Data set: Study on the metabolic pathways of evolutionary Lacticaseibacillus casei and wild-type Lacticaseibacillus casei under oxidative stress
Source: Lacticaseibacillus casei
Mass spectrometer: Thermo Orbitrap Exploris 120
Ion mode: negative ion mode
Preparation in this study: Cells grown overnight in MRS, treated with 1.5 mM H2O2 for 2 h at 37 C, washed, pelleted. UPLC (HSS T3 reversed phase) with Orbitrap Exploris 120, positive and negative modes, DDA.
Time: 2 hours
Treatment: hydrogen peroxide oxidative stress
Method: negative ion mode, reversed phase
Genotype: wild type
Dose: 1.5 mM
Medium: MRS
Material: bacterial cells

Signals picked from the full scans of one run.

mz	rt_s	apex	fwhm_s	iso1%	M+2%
549.280	188	1.1e6	4	30	-
336.157	188	7.3e5	2	-	-
464.192	188	7.0e5	2	-	-
893.899	188	4.9e5	2	85	-
358.198	188	4.7e5	2	-	-
308.126	188	4.6e5	2	-	-
501.232	188	2.3e6	2	24	-
624.300	188	1.9e6	3	29	-
611.317	188	1.7e6	2	33	-
332.126	188	8.4e5	2	21	-
525.232	188	4.7e5	3	-	-
501.164	188	4.6e5	2	50	-
83.025	188	4.5e5	4	-	-
582.253	188	3.4e6	3	27	-
826.360	188	2.0e6	3	37	15
752.359	188	6.3e5	2	-	-
366.167	188	4.5e5	3	-	-
258.146	189	3.0e6	2	13	-
640.295	189	1.8e6	2	30	-
750.306	189	1.5e6	2	33	-
667.343	189	8.1e5	2	37	-
865.886	189	5.6e5	3	108	-
602.280	189	5.5e5	3	-	-
300.193	189	5.4e5	2	-	-
201.125	189	4.8e5	2	-	-
792.833	189	4.7e5	3	110	-
815.835	189	4.6e5	2	78	-
259.130	189	9.7e5	2	-	-
357.251	189	6.8e5	4	-	-
875.429	189	5.8e5	2	36	-
355.162	189	1.2e6	2	17	-
403.184	189	1.0e6	3	-	-
374.173	189	1.0e6	3	21	-
394.162	189	8.0e5	2	38	-
314.136	189	6.0e5	2	-	-
775.350	189	5.3e5	2	87	-
535.227	189	5.1e5	3	-	-
332.146	189	4.9e5	2	-	-
300.157	189	4.8e5	3	-	-
330.167	189	2.2e6	4	17	-
456.174	189	1.2e6	2	22	-
727.327	189	5.5e5	5	-	-
527.268	189	4.0e5	3	-	-
610.249	190	7.9e5	2	32	-
372.214	190	5.7e5	2	-	-
736.365	190	5.7e5	2	51	-
449.204	190	5.5e5	2	-	-
568.238	190	5.3e5	2	-	-
540.230	190	5.1e5	2	-	-
515.248	190	5.0e5	3	-	-
551.688	190	3.0e6	2	50	-
682.259	190	2.3e6	2	37	-
320.162	190	1.7e6	2	18	-
302.172	190	1.6e6	2	17	-
183.114	190	1.0e6	2	-	-
373.209	190	9.8e5	2	17	-
263.081	190	9.5e5	2	-	-
334.141	190	8.2e5	2	-	-
431.195	190	6.9e5	1	-	-
788.848	190	5.6e5	2	90	-
324.131	190	5.5e5	2	-	-
332.183	190	4.9e5	2	-	-
516.269	190	4.9e5	2	-	-
512.273	190	4.8e5	2	-	-
560.238	190	4.6e5	2	-	-
837.412	190	4.5e5	2	46	-
498.257	190	4.2e5	4	-	-
271.070	190	4.1e5	2	-	-
614.280	190	3.5e6	2	28	-
841.378	190	2.7e6	2	87	-
288.157	190	2.0e6	2	-	-
460.205	190	1.1e6	3	40	-
420.142	190	8.0e5	2	-	-
629.279	190	6.8e5	2	36	-
668.291	190	4.9e5	2	66	-
226.120	190	4.3e5	2	-	-
500.236	190	4.3e5	6	-	-
762.351	190	3.0e6	2	46	19
638.280	190	2.4e6	2	32	-
378.167	190	1.3e6	2	21	-
470.262	190	1.1e6	2	27	-
161.082	190	1.0e6	2	-	-
855.387	190	8.5e5	3	45	-
389.193	190	8.1e5	8	-	-
541.227	190	8.1e5	3	-	-
292.131	190	7.4e5	2	-	-
552.244	190	6.7e5	2	-	-
589.261	190	6.2e5	2	82	-
634.248	190	5.0e5	3	-	-
443.214	190	5.0e5	3	-	-
965.471	191	2.2e6	2	54	14
426.236	191	1.9e6	2	22	-
341.183	191	1.6e6	3	16	-
342.131	191	1.5e6	2	12	-
251.104	191	1.2e6	2	-	-
470.191	191	9.9e5	3	-	-
412.184	191	8.3e5	2	-	-
459.247	191	8.3e5	2	20	-
484.207	191	7.3e5	2	-	-
235.109	191	5.9e5	2	-	-
612.300	191	5.8e5	4	-	-
265.120	191	4.8e5	2	-	-
273.110	191	4.6e5	2	-	-
815.371	191	4.5e5	3	-	-
959.422	191	4.3e5	3	60	-
814.361	191	4.1e5	3	-	-
414.272	191	4.0e5	2	-	-
409.246	191	2.8e6	3	23	-
937.914	191	1.4e6	2	135	-
835.360	191	1.0e6	2	40	19
993.467	191	5.9e5	3	72	30
881.402	191	5.7e5	3	74	-
317.155	191	5.2e5	2	-	-
468.210	191	5.0e5	1	-	-
290.089	191	4.5e5	2	-	-
457.230	191	1.2e6	2	-	-
336.121	191	1.1e6	2	-	-
679.307	191	9.0e5	2	36	-
697.317	191	8.0e5	2	35	-
316.188	191	7.0e5	2	-	-
603.263	191	4.7e5	2	-	-
590.259	192	2.5e6	3	30	-
388.173	192	2.0e6	2	20	-
784.350	192	1.8e6	4	32	-
499.253	192	1.4e6	5	24	-
386.204	192	6.9e5	3	-	-
569.258	192	2.7e6	2	31	-
484.242	192	2.3e6	2	25	-
469.242	192	1.3e6	3	20	-
920.413	192	1.1e6	2	37	26
389.073	192	1.0e6	2	-	-
431.179	192	8.5e5	3	24	-
807.402	192	8.3e5	2	-	-
577.227	192	8.3e5	3	-	-
360.178	192	7.5e5	2	-	-
344.219	192	7.5e5	2	-	-
393.142	192	7.1e5	2	-	-
408.142	192	6.5e5	2	-	-
622.322	192	6.5e5	2	28	-
682.354	192	6.0e5	2	-	-
584.306	192	5.7e5	2	-	-
710.350	192	5.3e5	2	-	-
502.216	192	2.7e6	2	24	-
344.183	192	1.7e6	2	16	-
366.131	192	1.6e6	2	17	-
543.243	192	1.5e6	3	14	-
829.371	192	1.5e6	2	47	13
556.262	192	1.4e6	2	-	-
278.115	192	1.3e6	2	-	-
903.386	192	1.1e6	3	53	19
427.220	192	1.1e6	3	-	-
472.242	192	7.5e5	2	-	-
587.268	192	5.7e5	3	-	-
809.879	192	4.1e5	3	110	-
671.302	192	1.6e6	3	34	10
260.104	192	1.0e6	2	-	-
711.331	192	9.6e5	3	48	-
978.455	192	7.8e5	2	44	-
308.126	192	7.3e5	2	-	-
329.183	192	4.9e5	2	-	-
688.316	192	4.8e5	5	56	-
660.313	192	4.2e5	4	-	-
369.178	193	2.1e6	2	19	-
632.270	193	1.1e6	3	42	-
298.141	193	1.0e6	2	-	-
391.209	193	5.9e5	3	-	-
651.256	193	5.4e5	2	-	-
391.139	193	4.5e5	2	-	-
259.130	193	2.0e6	2	12	-
328.152	193	1.9e6	2	19	-
376.188	193	1.3e6	3	27	-
664.269	193	8.9e5	3	24	-
293.115	193	8.7e5	2	-	-
555.279	193	6.2e5	2	-	-
542.214	193	4.8e5	2	-	-
608.306	193	1.5e6	2	38	-
628.293	193	1.0e6	2	29	-
627.312	193	9.3e5	4	-	-
598.285	193	6.9e5	3	-	-
387.225	193	5.8e5	3	-	-
475.205	193	4.9e5	2	-	-
559.685	193	4.8e5	2	40	-
544.265	193	4.7e5	1	-	-
560.240	193	4.4e5	2	57	-
695.336	193	4.4e5	3	-	-
541.263	194	2.0e6	3	24	-
604.248	194	1.9e6	2	28	-
470.226	194	1.8e6	2	21	-
885.903	194	1.2e6	2	101	-
735.226	194	8.4e5	2	31	-
604.278	194	1.5e6	2	28	-
693.323	194	1.2e6	2	33	-
786.366	194	1.0e6	2	40	-
718.820	194	6.8e5	3	85	-
322.141	194	6.2e5	2	-	-
540.777	194	4.0e5	2	-	-
229.156	194	1.2e6	2	-	-
343.199	194	1.0e6	2	-	-
527.248	194	7.9e5	8	-	-
397.246	194	6.5e5	2	-	-
